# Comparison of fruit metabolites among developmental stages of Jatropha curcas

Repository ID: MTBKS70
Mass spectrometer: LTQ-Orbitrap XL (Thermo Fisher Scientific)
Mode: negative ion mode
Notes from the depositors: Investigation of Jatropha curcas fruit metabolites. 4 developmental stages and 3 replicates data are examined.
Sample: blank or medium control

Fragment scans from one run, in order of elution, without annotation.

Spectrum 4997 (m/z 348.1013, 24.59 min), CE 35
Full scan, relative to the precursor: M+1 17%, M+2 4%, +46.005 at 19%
peaks = {207.076: 100, 304.041: 87}

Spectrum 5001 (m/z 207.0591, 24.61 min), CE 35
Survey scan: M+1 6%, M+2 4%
peaks = {74.018: 39, 134.054: 2, 161.087: 38, 163.012: 12, 173.065: 100, 189.085: 10}

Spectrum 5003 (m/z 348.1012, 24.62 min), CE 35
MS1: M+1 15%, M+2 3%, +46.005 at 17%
peaks = {207.071: 100, 304.071: 85}

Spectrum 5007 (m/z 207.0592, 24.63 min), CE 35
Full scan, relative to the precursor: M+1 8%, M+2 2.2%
peaks = {74.103: 41, 84.055: 2, 134.163: 3, 161.034: 41, 163.119: 13, 173.052: 100, 189.119: 17}

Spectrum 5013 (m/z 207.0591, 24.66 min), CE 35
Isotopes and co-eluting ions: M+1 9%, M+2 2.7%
peaks = {72.053: 2, 74.053: 30, 83.976: 3, 161.082: 38, 163.146: 11, 173.065: 100, 189.094: 9}

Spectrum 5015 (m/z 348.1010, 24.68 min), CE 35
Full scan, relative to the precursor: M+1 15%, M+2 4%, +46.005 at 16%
peaks = {207.038: 100, 304.051: 83}

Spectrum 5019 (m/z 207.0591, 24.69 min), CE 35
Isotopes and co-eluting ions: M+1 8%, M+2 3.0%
peaks = {73.996: 35, 83.954: 2, 134.138: 3, 161.108: 42, 163.071: 9, 173.013: 100, 189.106: 11}

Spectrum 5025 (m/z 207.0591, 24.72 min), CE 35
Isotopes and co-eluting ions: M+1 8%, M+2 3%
peaks = {74.058: 42, 161.084: 42, 162.964: 9, 173.081: 100, 189.146: 12}

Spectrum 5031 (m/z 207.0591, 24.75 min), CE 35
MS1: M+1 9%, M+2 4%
peaks = {73.982: 36, 134.104: 4, 161.076: 47, 162.990: 8, 173.044: 100, 189.151: 10}

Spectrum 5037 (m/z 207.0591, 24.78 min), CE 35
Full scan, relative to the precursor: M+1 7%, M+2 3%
peaks = {73.997: 30, 133.989: 3, 161.103: 45, 162.963: 10, 173.095: 100, 189.080: 8}

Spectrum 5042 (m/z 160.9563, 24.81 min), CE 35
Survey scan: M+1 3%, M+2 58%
peaks = {70.978: 2, 85.103: 13, 89.022: 19, 97.054: 29, 99.052: 8, 101.126: 5, 113.074: 6, 116.874: 3, 125.024: 100, 131.002: 52, 143.146: 9}

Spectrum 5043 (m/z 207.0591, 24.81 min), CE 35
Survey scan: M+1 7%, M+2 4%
peaks = {73.963: 38, 84.061: 3, 161.064: 32, 163.071: 8, 173.056: 100, 189.060: 9}

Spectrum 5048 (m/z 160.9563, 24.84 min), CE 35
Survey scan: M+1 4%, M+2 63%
peaks = {59.026: 4, 71.105: 4, 72.999: 2, 83.097: 5, 84.992: 16, 89.106: 15, 97.093: 21, 113.062: 6, 125.068: 100, 128.952: 3, 130.911: 42, 143.079: 8}

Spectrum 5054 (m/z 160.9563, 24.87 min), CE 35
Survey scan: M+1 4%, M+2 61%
peaks = {59.041: 5, 70.922: 10, 82.972: 4, 85.109: 10, 87.100: 2, 89.023: 18, 97.040: 26, 99.006: 6, 112.993: 9, 117.103: 4, 125.036: 100, 130.980: 60, 132.957: 3, 143.126: 11}

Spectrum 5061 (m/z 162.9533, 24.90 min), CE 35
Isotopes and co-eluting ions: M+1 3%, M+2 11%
peaks = {117.104: 11, 119.132: 51, 125.056: 81, 127.029: 100, 135.173: 13}

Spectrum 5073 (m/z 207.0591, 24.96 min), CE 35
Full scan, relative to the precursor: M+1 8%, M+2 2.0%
peaks = {74.009: 31, 134.091: 4, 161.099: 43, 163.019: 7, 173.114: 100, 189.014: 7}

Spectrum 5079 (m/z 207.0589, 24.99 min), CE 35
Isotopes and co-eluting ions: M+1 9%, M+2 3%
peaks = {71.882: 3, 74.064: 37, 134.177: 4, 161.061: 45, 163.042: 9, 173.110: 100, 189.076: 8}

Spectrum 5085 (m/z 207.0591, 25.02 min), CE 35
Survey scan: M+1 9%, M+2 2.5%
peaks = {74.020: 38, 161.121: 56, 163.015: 8, 173.019: 100, 189.016: 14}

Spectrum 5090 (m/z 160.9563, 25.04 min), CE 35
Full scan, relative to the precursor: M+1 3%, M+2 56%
peaks = {71.088: 3, 81.030: 3, 82.883: 2, 85.086: 14, 89.087: 19, 97.091: 19, 99.115: 8, 101.092: 3, 103.120: 3, 113.106: 12, 117.133: 10, 125.045: 100, 131.070: 67, 133.012: 7, 143.028: 5}

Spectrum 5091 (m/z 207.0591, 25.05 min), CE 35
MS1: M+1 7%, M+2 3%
peaks = {74.103: 36, 134.110: 4, 161.094: 49, 163.124: 11, 173.147: 100, 189.126: 14}

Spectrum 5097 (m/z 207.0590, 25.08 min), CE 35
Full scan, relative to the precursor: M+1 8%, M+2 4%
peaks = {74.065: 31, 134.030: 2, 161.117: 47, 163.017: 11, 173.075: 100, 189.041: 9}

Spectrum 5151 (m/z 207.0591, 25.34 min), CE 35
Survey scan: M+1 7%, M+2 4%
peaks = {74.050: 42, 134.002: 2, 161.137: 28, 162.971: 10, 173.042: 100, 189.036: 8}

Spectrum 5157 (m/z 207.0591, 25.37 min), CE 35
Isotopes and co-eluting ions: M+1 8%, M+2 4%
peaks = {73.991: 46, 161.065: 40, 163.119: 8, 173.127: 100, 189.043: 10}

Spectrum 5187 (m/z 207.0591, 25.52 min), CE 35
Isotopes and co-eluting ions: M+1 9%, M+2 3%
peaks = {74.002: 39, 134.067: 2, 161.033: 31, 163.022: 7, 173.162: 100, 189.051: 10}

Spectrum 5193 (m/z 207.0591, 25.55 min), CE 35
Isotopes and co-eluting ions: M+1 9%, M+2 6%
peaks = {74.063: 37, 134.123: 4, 161.072: 41, 162.952: 8, 173.132: 100, 189.125: 9}

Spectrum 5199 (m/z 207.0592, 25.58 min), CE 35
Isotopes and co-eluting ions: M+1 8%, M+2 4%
peaks = {72.066: 2, 74.028: 35, 161.039: 33, 163.146: 7, 173.088: 100, 189.080: 10}

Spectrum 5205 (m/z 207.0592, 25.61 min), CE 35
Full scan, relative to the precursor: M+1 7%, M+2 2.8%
peaks = {73.991: 43, 83.994: 2, 161.101: 29, 163.086: 8, 173.094: 100, 189.122: 11}

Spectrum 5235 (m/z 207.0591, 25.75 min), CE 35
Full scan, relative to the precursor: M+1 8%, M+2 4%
peaks = {74.072: 36, 84.091: 3, 161.037: 42, 163.070: 9, 173.140: 100, 189.084: 9}

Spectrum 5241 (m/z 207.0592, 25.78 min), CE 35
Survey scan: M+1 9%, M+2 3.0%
peaks = {73.965: 35, 161.079: 46, 163.042: 11, 173.120: 100, 189.101: 10}

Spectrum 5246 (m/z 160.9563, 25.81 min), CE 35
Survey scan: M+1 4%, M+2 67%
peaks = {71.073: 3, 82.972: 6, 85.021: 19, 89.083: 25, 97.038: 25, 99.061: 4, 101.133: 5, 113.024: 6, 117.038: 4, 125.062: 100, 131.059: 48, 133.082: 5, 141.048: 2, 143.125: 11}

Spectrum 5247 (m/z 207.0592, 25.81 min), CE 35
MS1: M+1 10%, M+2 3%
peaks = {74.022: 35, 134.061: 3, 161.059: 56, 162.999: 8, 163.934: 3, 173.092: 100, 189.146: 11}

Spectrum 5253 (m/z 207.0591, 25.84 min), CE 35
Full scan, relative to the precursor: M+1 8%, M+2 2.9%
peaks = {74.078: 37, 161.107: 39, 163.051: 9, 173.118: 100, 189.136: 8}

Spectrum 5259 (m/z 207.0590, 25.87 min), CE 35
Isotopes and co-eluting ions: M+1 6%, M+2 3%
peaks = {74.050: 42, 161.112: 41, 163.110: 5, 173.107: 100, 189.089: 10}

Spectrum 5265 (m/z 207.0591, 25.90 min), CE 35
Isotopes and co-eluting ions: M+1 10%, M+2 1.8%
peaks = {74.052: 35, 160.975: 40, 162.972: 6, 173.074: 100, 189.193: 9}

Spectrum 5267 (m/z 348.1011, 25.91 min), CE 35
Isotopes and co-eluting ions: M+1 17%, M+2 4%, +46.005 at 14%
peaks = {207.112: 100, 304.052: 83}

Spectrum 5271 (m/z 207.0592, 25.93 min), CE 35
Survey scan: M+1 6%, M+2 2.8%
peaks = {72.060: 4, 74.065: 40, 134.127: 3, 161.079: 35, 163.021: 13, 173.117: 100, 189.089: 10}

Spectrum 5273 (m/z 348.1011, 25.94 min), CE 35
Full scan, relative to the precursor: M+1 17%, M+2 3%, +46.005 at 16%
peaks = {207.083: 100, 304.028: 84}

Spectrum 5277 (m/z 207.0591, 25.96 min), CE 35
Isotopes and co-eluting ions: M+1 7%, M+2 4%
peaks = {72.039: 2, 74.049: 38, 161.062: 43, 163.109: 9, 173.170: 100, 189.106: 11}

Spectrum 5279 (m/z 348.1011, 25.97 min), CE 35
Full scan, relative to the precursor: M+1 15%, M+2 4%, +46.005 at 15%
peaks = {207.050: 100, 304.156: 85}

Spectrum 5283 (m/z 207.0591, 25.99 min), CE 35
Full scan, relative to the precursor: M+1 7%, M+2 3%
peaks = {134.140: 5, 161.106: 56, 163.011: 8, 173.051: 100, 189.137: 10}
